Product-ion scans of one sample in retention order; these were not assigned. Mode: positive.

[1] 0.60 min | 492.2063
238.098:999 256.110:785 492.200:202 410.172:97 363.176:89 419.233:65 184.051:63 307.120:52 251.052:50

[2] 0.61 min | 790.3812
387.181:999 404.205:583 790.382:183 415.216:128 414.216:115 267.122:90 105.070:61

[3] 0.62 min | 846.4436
415.210:999 432.237:442 846.440:177 119.086:113 281.138:69

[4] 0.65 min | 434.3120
417.218:999 119.086:451 434.312:379 120.089:288 135.080:173 136.084:123 283.144:79 121.093:72 59.063:52 282.142:51 137.086:47

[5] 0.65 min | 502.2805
502.279:999 88.077:193 415.212:189 119.086:101 135.080:20 281.138:20 266.170:11 147.065:9 70.067:8

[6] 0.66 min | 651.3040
237.101:999 651.308:152 415.214:76 195.033:62 194.096:57

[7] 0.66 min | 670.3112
238.099:999 256.109:983 670.311:511 415.213:345 432.232:124 256.016:96 167.048:76 119.087:73 454.173:59 281.137:55 432.252:50 653.315:47 417.224:45 256.181:41

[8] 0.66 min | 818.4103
415.211:999 432.238:519 387.180:255 818.411:220 404.207:166 119.086:109 281.138:57

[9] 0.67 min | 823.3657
437.192:999 409.160:263 823.357:187

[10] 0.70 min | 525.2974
111.093:999 525.294:540 508.374:72 490.362:50

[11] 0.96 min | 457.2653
59.062:999 440.266:407 161.132:331 440.344:164 337.205:156 404.327:152 422.332:152 423.241:145 396.986:139 119.085:137 180.980:137 198.988:128 133.101:124 355.219:111

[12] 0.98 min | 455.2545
455.253:999 59.063:342 437.343:17

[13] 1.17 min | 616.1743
616.175:999 557.160:118 498.147:19 599.422:14 556.268:11 599.454:11 459.269:9 317.173:8 104.105:7 89.059:6 556.096:6

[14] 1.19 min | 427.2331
427.237:999 59.064:384 324.328:142 326.159:48 232.983:40

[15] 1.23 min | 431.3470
431.346:999 59.062:658 237.081:235 195.038:212 413.304:52

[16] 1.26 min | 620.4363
620.435:999 603.417:219 558.281:154 277.222:35 133.088:32 559.382:28 499.203:26 184.073:25 603.385:19 319.199:19 540.446:17 415.232:16 502.262:15 585.410:12

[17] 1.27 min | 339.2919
339.290:999 158.998:345 256.964:210 55.067:136 98.978:135 219.019:109 114.960:91 195.037:82 279.029:74 121.099:73 59.063:68 107.089:61 135.115:51 265.260:48

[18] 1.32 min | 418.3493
418.350:999 355.275:127 382.319:119 401.214:54 401.251:54 400.314:41 400.334:41 383.311:40 177.130:36 123.082:30 119.083:29 401.344:27 59.062:21 382.341:20

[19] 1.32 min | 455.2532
59.063:999 455.254:951 395.348:121 401.332:104 391.360:90 284.181:80 149.024:79 401.353:52 374.998:44 261.130:44

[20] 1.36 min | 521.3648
184.074:999 503.332:439 185.077:294 104.108:193 125.000:68 105.111:52 86.098:45

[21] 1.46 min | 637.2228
637.220:999 59.063:136 620.431:65 577.380:21 619.432:14 540.318:11 292.239:10 247.208:8 293.242:8 533.186:8 248.215:7 177.111:7 399.252:7

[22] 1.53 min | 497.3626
184.074:999 185.076:304 479.331:76 125.000:48

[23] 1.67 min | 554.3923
496.339:999 184.074:159 554.393:113 478.328:80 104.108:41

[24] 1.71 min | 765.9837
518.321:999 459.247:297 765.987:147

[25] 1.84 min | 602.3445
602.348:999 544.336:228 557.293:218 119.085:112 485.259:84 195.035:75 421.205:55 437.204:39 539.276:27 520.339:25 585.434:24 100.115:23 196.042:22 540.309:21

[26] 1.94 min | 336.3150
151.097:999 319.287:456 89.061:297 133.086:112 301.287:45

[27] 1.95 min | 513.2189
513.219:999 195.035:266 232.985:208 319.196:163 250.995:55 184.074:51 186.076:48 337.200:43 148.890:36 478.385:26 185.073:25 327.200:19 328.197:17 146.876:16

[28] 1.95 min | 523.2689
184.073:999 505.347:482 185.077:247 104.108:227 125.000:67 105.110:55 340.292:53 523.267:41

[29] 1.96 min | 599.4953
319.194:999 337.207:166 599.496:147

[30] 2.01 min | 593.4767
593.472:999 575.467:666 558.465:389 557.451:389 533.342:190 399.315:183 535.348:129 195.038:117 279.225:106 576.479:106 533.322:87 59.063:78 445.367:66 389.328:64

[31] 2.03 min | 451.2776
59.062:999 390.977:771 214.954:308 195.040:126 388.336:118 352.319:113

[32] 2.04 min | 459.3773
459.381:999 59.063:421 319.193:44 401.211:40 442.329:31 217.024:31 401.195:30 442.276:25 402.075:24 371.193:23 442.373:19 205.061:17

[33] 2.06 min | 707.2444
707.248:999 427.011:533 533.335:221 445.019:156 513.358:109 532.326:87 513.218:68 645.266:57 512.372:55 532.342:52 511.352:51 647.297:46 647.517:35 533.353:31

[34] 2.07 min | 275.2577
256.971:999 98.975:367 275.261:324 107.071:225 89.065:205 113.950:185 266.155:142 185.080:118 154.972:108 127.152:98 217.016:64 154.938:54 112.993:46

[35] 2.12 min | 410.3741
410.375:999 59.063:436 149.023:185 393.229:54 167.033:20 393.318:18 261.145:18

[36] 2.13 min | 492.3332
475.296:999 363.170:997 419.233:586 307.111:410 433.274:264 251.045:256 475.373:164 251.200:145 475.385:127 195.037:105 439.359:95 475.324:85 211.130:66 195.124:57

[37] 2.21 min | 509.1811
509.182:999 453.118:203 223.052:111 104.109:91 184.071:59 279.116:50 105.110:44 397.059:29 507.583:28 321.022:28 492.315:23 159.080:22 321.034:17 241.060:16

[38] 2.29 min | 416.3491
296.199:999 416.352:352 295.195:342 314.210:311 59.063:284 356.223:202 313.208:100 399.334:47 399.251:42

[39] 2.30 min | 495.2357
238.999:999 495.242:374 217.018:353 301.210:92 454.195:67 377.205:58

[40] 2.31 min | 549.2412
532.278:999 119.086:257 120.089:106 489.223:100 398.206:77 263.128:54 355.282:52 133.065:51 264.132:48 412.184:41

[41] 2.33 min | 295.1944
295.197:999 237.084:108 195.038:91 116.967:53 201.046:27 196.038:23 56.967:19 278.182:19 195.067:11 134.980:9 59.064:9 199.024:8 71.954:7 72.963:7

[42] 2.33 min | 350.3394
151.097:999 333.301:317 89.061:251 133.087:76

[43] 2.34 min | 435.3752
435.380:999 59.062:922 377.197:425 417.339:355 314.993:291 217.020:161 133.088:126 377.222:106 399.323:82 195.033:76

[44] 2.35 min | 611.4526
551.433:999 295.195:848 576.469:422 611.448:416 313.206:297 594.479:249 558.460:180 569.439:121 355.221:116 280.236:109 296.234:100 279.233:71 491.211:61 373.231:49

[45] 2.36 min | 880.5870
531.273:999 548.304:375 820.560:198 350.328:120 880.596:105 397.204:79 546.353:55 151.098:54 333.291:54 411.178:51 119.084:46

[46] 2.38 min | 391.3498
149.024:999 59.063:907 195.034:248 197.042:238 196.042:116 279.163:109 331.034:108 217.013:105 346.273:88 328.274:86 167.036:76 356.283:67 134.976:62 286.215:60

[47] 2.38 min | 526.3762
526.374:999 184.074:258 185.077:117 327.201:91 186.078:79 509.181:67 508.364:29 509.412:23 177.111:20 133.086:19 89.060:13 453.101:13 239.139:11

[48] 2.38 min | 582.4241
524.368:999 184.074:299 582.432:112 565.443:44 371.355:42 506.372:41

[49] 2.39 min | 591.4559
591.454:999 59.063:184 533.346:101 339.249:84 355.285:55 311.210:24 573.446:22 589.445:22 574.487:20 531.257:17 449.327:17 556.465:15 427.004:13 574.440:13

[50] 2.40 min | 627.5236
627.530:999 617.487:201 433.336:185 59.064:184 610.483:120 592.471:43 97.073:41 586.381:35 195.035:34 433.391:30 311.246:23 544.200:23 199.046:21 610.245:12

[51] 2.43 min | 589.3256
589.325:999 59.063:138 395.076:14 531.285:11 546.357:10 572.494:9 547.355:8 531.266:8 282.253:7 201.044:7 487.275:7 587.539:6

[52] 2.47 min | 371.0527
371.053:999 195.035:909 116.968:409 59.063:220 268.263:211 329.011:170 311.002:126 268.951:75 293.004:61 134.982:56 294.992:52 159.014:48 355.069:48 353.045:48

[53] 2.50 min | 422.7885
387.313:999 422.788:782 313.278:455 323.226:263 184.073:261 240.101:242 321.209:213 162.948:138 290.687:135 405.324:129 112.992:110 296.062:93 104.106:85 222.026:76

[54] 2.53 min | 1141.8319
1141.835:999 546.350:914 547.354:627 487.274:44

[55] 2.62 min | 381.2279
321.210:999 339.221:168 381.233:105

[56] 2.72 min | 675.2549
675.259:999 546.312:283 528.303:199 602.372:155 323.185:141 490.250:127 324.190:102 267.123:96 658.435:92 545.311:91 472.238:83 434.186:74 416.178:72 415.178:64

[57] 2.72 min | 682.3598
682.361:999 637.299:240 581.240:112 525.178:29

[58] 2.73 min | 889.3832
253.090:999 695.354:339 195.037:274 889.379:243 59.064:63

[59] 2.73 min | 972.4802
637.303:999 654.329:261 972.477:180 581.241:142

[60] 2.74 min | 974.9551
637.303:999 659.285:773 974.955:660 654.328:182 581.242:147 638.307:117 639.307:89 966.440:45 640.315:41

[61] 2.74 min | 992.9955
637.302:999 695.355:752 654.329:200 581.238:127 662.296:67 661.294:59 992.998:46

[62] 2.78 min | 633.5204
59.063:999 616.173:327 353.216:157 335.207:145 548.360:123 513.243:90 355.254:74 353.193:74 302.095:69 371.210:51 302.142:46

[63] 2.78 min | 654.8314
637.303:999 581.241:578 638.308:522 582.246:185 525.179:164 393.086:57 337.024:55

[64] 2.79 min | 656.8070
639.311:999 583.248:390 637.305:203 640.312:162 582.244:115 581.240:96 527.185:95 656.810:59 526.179:45 584.252:45 638.309:43

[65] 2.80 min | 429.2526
295.194:999 429.251:950 313.206:256 369.230:115

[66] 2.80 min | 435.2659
353.265:999 375.249:225 104.994:117

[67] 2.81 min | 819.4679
637.303:999 654.331:412 581.240:107 757.469:66 638.310:48

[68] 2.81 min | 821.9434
659.286:999 637.307:970 656.812:289 654.334:248 581.243:189

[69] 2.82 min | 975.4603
975.466:999 659.284:828 637.300:644 638.307:401 581.236:326 637.323:296 660.292:264 654.344:227 582.241:225 645.308:95 655.341:72 638.274:71 659.257:36

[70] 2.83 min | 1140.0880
659.290:999 974.959:951 637.308:700 808.593:173 654.333:162 975.450:134 809.635:96 581.247:65 976.291:63 479.340:59 809.579:58

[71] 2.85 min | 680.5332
332.290:999 331.285:677 349.316:674 333.288:666 314.278:628 350.260:565 515.396:565 313.274:403 350.316:341 315.281:339 348.308:324 663.448:153 239.237:132 240.238:126

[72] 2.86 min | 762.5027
762.501:999 432.224:788 295.195:141 700.506:71 369.232:60 313.203:39 699.518:34 450.230:32

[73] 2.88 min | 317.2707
256.964:999 274.979:360 196.924:253 282.250:147 98.980:132 257.249:128 299.205:110 123.089:88 264.237:78 155.105:59 83.049:58 81.077:57 281.254:53 116.968:52

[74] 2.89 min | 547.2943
217.017:999 547.294:240 353.265:63 488.283:51

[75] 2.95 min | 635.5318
635.534:999 355.217:447 59.063:172 373.231:50 373.216:46 441.325:46 337.202:43 618.483:41 195.035:36 553.250:33 496.416:26 513.209:21

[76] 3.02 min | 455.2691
321.210:999 455.269:566 395.244:220 339.223:160 377.231:95 261.105:46 420.356:45

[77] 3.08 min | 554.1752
371.102:999 355.070:697 223.062:267 281.051:249 554.175:205 267.000:164 207.033:98 537.151:96 297.083:77 537.432:60 519.142:45

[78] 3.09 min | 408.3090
250.178:999 408.307:923 221.175:696 266.173:379 406.291:215 362.301:215 81.020:120 206.151:98 178.120:71 220.169:69 248.162:58 150.089:56 222.183:53 164.105:53

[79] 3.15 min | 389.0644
195.036:999 116.968:284 371.054:245 389.065:78 134.979:46

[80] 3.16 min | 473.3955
195.038:999 88.077:983 279.092:567 59.062:415 237.085:211 116.968:148 295.198:126 413.240:89 385.150:86 336.187:81

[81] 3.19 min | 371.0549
371.054:999 195.035:866 116.967:331 59.063:270 355.072:191 353.044:133 311.003:116 329.004:110 146.869:86 268.254:83 268.957:67 252.948:65 184.861:55 268.279:50

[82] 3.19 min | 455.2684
321.208:999 455.267:515 395.248:245 339.228:128 261.100:46 195.034:40

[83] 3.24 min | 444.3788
444.379:999 59.063:618 324.230:367 310.214:204 323.231:112 384.255:105 100.113:103 342.242:80 341.239:62 309.211:61 327.227:28

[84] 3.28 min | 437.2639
437.265:999 59.062:508 338.200:241 256.966:135 195.042:122 396.265:87 127.016:49 150.026:36 419.386:30 402.339:29

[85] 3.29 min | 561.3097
217.018:999 561.310:266 367.282:115

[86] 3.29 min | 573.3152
195.035:999 573.317:659 532.225:315 555.428:287 217.016:269 295.223:263 161.132:263 555.451:131 119.087:120 571.570:119 133.099:75 502.463:74 473.357:72 301.211:58

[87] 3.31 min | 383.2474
323.226:999 383.249:280 341.236:215 309.205:53 324.233:49

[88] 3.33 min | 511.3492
511.355:999 59.063:164 390.964:99 317.189:51 493.355:45 184.074:43 408.988:25 208.128:23 451.249:17 195.042:17 217.013:12

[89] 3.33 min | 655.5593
655.552:999 638.307:971 582.244:240 59.063:121 525.190:91 582.268:84 581.228:84 637.296:50

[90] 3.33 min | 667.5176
667.515:999 323.226:341 607.495:281 309.212:241 383.248:78 625.513:59 327.217:48 341.227:45 280.224:16 607.315:16 607.531:16 382.256:14 473.336:14 607.468:14

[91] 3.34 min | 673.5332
329.243:999 673.529:613 367.280:153 613.511:58 389.268:54

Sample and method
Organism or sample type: Homo sapiens
Run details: material: fasted plasma; method: positive mode QTOF; clinical group: bipolar disorder (type I)
Dataset: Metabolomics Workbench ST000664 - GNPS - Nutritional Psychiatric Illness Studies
